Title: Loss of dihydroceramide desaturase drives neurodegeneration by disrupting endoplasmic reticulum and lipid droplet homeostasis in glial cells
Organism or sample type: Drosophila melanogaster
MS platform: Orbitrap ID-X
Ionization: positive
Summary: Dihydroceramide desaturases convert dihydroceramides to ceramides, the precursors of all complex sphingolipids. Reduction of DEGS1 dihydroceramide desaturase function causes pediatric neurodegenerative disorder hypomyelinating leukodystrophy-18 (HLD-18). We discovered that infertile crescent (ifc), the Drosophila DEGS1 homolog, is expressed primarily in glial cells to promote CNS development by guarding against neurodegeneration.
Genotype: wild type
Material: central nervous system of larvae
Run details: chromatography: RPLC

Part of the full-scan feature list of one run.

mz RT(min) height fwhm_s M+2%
380.280 1.23 5.7e4 4 -
424.306 1.24 2.5e5 4 -
613.159 1.24 1.1e5 4 -
394.727 1.24 6.5e4 5 -
612.965 1.24 6.0e4 2 -
489.115 1.25 1.3e5 4 -
552.303 1.25 7.8e4 5 -
437.001 1.25 6.3e4 2 -
306.095 1.25 5.1e4 3 -
364.065 1.25 1.5e5 3 -
684.256 1.25 7.6e4 3 -
345.238 1.26 3.5e5 4 -
244.186 1.26 1.8e5 3 -
447.068 1.26 1.3e5 3 -
324.059 1.26 9.3e4 3 -
427.095 1.26 8.3e4 3 -
260.053 1.26 5.7e4 3 -
225.016 1.26 5.3e4 3 -
455.348 1.27 2.6e5 4 -
283.166 1.27 2.6e5 3 -
406.785 1.27 2.5e5 5 -
804.513 1.27 2.3e5 2 31
456.793 1.27 1.9e5 3 -
352.063 1.27 1.4e5 3 -
228.178 1.27 1.3e5 3 -
239.225 1.27 1.1e5 2 -
216.063 1.27 1.1e5 3 -
565.315 1.27 8.8e4 3 -
362.086 1.27 8.6e4 3 -
324.217 1.27 7.8e4 4 -
601.369 1.27 6.8e4 3 -
402.742 1.27 6.7e4 3 -
359.104 1.27 6.6e4 3 -
477.309 1.27 6.6e4 3 -
848.503 1.27 6.0e4 4 -
543.400 1.27 5.7e4 3 -
491.253 1.27 4.8e4 3 -
283.019 1.27 2.0e5 4 -
322.212 1.27 2.0e5 3 -
230.186 1.27 1.6e5 5 -
643.416 1.27 1.4e5 3 -
217.129 1.27 1.3e5 2 -
579.340 1.27 1.1e5 4 -
256.850 1.27 1.1e5 3 -
290.174 1.27 1.1e5 3 -
444.735 1.27 6.1e4 2 -
271.213 1.27 5.6e4 3 -
262.140 1.27 4.8e4 3 -
239.106 1.28 1.0e5 4 -
261.156 1.28 8.9e4 2 -
686.098 1.28 7.6e4 3 -
370.052 1.29 1.7e5 3 -
450.019 1.29 1.1e5 3 -
293.191 1.29 8.2e4 3 -
472.000 1.29 5.1e4 2 -
216.985 1.29 1.3e5 4 -
238.045 1.29 1.3e5 4 -
502.824 1.29 9.5e4 2 -
336.944 1.29 6.2e4 2 -
424.960 1.29 6.0e4 2 -
379.986 1.29 5.6e4 2 -
382.866 1.30 3.2e5 3 -
390.249 1.30 1.5e5 4 -
340.894 1.30 1.5e5 4 -
392.034 1.30 1.4e5 3 -
605.023 1.30 1.2e5 2 -
244.896 1.30 1.2e5 3 -
230.964 1.30 8.2e4 3 -
524.806 1.30 6.9e4 2 -
404.848 1.30 3.6e5 3 -
362.876 1.30 3.3e5 3 -
260.027 1.30 2.9e5 4 -
305.001 1.30 2.1e5 5 -
543.023 1.30 1.5e5 3 -
426.830 1.30 1.5e5 6 -
384.858 1.30 1.5e5 4 -
266.878 1.30 1.4e5 3 -
462.806 1.30 1.4e5 3 -
453.924 1.30 1.2e5 3 -
212.176 1.30 1.1e5 4 -
602.978 1.30 9.9e4 3 -
475.906 1.30 8.5e4 2 -
316.776 1.31 3.6e5 2 -
540.702 1.31 3.4e5 3 -
690.551 1.31 3.3e5 2 -
538.981 1.31 3.1e5 3 -
656.619 1.31 2.6e5 2 -
402.803 1.31 2.5e5 3 -
391.780 1.31 2.5e5 4 -
844.442 1.31 2.3e5 2 -
344.844 1.31 1.9e5 3 -
656.895 1.31 1.8e5 2 -
320.865 1.31 1.8e5 3 -
772.533 1.31 1.8e5 2 -
481.022 1.31 1.6e5 3 -
484.788 1.31 1.6e5 3 -
600.981 1.31 1.6e5 2 -
658.892 1.31 1.5e5 2 -
714.578 1.31 1.5e5 2 -
576.679 1.31 1.4e5 2 -
762.621 1.31 1.4e5 2 -
654.898 1.31 1.3e5 2 -
866.424 1.31 1.3e5 2 -
318.227 1.31 1.3e5 5 -
518.720 1.31 1.3e5 2 -
770.537 1.31 1.3e5 2 -
483.020 1.31 1.2e5 2 -
238.967 1.31 1.2e5 5 -
760.624 1.31 1.1e5 2 -
319.949 1.31 1.1e5 2 -
442.816 1.31 1.1e5 3 -
574.682 1.31 1.1e5 1 -
904.445 1.31 1.0e5 2 -
493.996 1.31 1.0e5 2 -
542.975 1.31 9.1e4 2 -
600.705 1.31 7.7e4 2 -
464.803 1.31 7.5e4 2 -
630.596 1.32 4.2e5 2 -
482.744 1.32 4.1e5 3 -
424.785 1.32 4.0e5 3 -
632.593 1.32 4.0e5 2 -
264.899 1.32 4.0e5 4 -
374.735 1.32 3.9e5 2 -
312.782 1.32 3.8e5 2 -
258.170 1.32 3.8e5 3 -
258.818 1.32 3.7e5 2 -
400.806 1.32 3.5e5 3 -
576.631 1.32 3.5e5 2 -
492.649 1.32 3.4e5 2 -
434.691 1.32 3.4e5 2 -
548.611 1.32 3.4e5 2 -
598.661 1.32 3.3e5 2 -
355.947 1.32 3.2e5 3 -
540.978 1.32 3.2e5 3 -
518.673 1.32 3.1e5 2 -
342.800 1.32 3.1e5 3 -
570.640 1.32 3.0e5 2 -
634.590 1.32 3.0e5 2 -
428.699 1.32 2.9e5 2 -
546.614 1.32 2.8e5 2 -
460.714 1.32 2.7e5 3 -
370.741 1.32 2.6e5 2 -
606.569 1.32 2.6e5 2 -
538.705 1.32 2.5e5 3 -
300.876 1.32 2.5e5 3 -
688.554 1.32 2.5e5 2 -
550.608 1.32 2.4e5 2 -
692.548 1.32 2.4e5 2 -
608.566 1.32 2.2e5 2 -
486.658 1.32 2.2e5 2 -
782.442 1.32 2.2e5 2 -
604.572 1.32 2.1e5 2 -
600.658 1.32 2.1e5 2 -
311.983 1.32 2.1e5 3 -
658.616 1.32 2.0e5 2 -
596.664 1.32 1.9e5 3 -
366.826 1.32 1.9e5 4 -
458.765 1.32 1.9e5 3 -
447.838 1.32 1.8e5 3 -
445.841 1.32 1.8e5 2 -
842.445 1.32 1.7e5 2 -
748.510 1.32 1.7e5 2 -
460.762 1.32 1.7e5 3 -
654.622 1.32 1.7e5 2 -
610.563 1.32 1.7e5 2 -
376.732 1.32 1.6e5 2 -
628.599 1.32 1.6e5 2 -
431.995 1.32 1.6e5 3 -
716.575 1.32 1.6e5 2 -
494.646 1.32 1.6e5 2 -
784.439 1.32 1.6e5 2 -
198.862 1.32 1.5e5 3 -
484.741 1.32 1.5e5 3 -
531.820 1.32 1.5e5 2 -
864.427 1.32 1.5e5 2 -
556.643 1.32 1.4e5 2 -
750.507 1.32 1.4e5 2 -
636.587 1.32 1.4e5 2 -
331.921 1.32 1.3e5 3 -
387.882 1.32 1.3e5 3 -
257.949 1.32 1.3e5 3 -
846.439 1.32 1.3e5 2 -
565.005 1.32 1.3e5 4 -
284.841 1.32 1.3e5 3 -
552.605 1.32 1.2e5 1 -
224.906 1.32 1.2e5 3 -
505.796 1.32 1.2e5 2 -
578.628 1.32 1.2e5 2 -
622.963 1.32 1.2e5 3 -
318.773 1.32 1.2e5 2 -
402.756 1.32 1.2e5 3 -
380.816 1.32 1.2e5 3 -
746.513 1.32 1.1e5 2 -
391.924 1.32 1.1e5 3 -
774.530 1.32 1.1e5 2 -
666.525 1.32 1.1e5 2 -
389.879 1.32 1.1e5 3 -
565.752 1.32 1.0e5 2 -
290.233 1.32 1.0e5 3 -
682.919 1.32 1.0e5 2 -
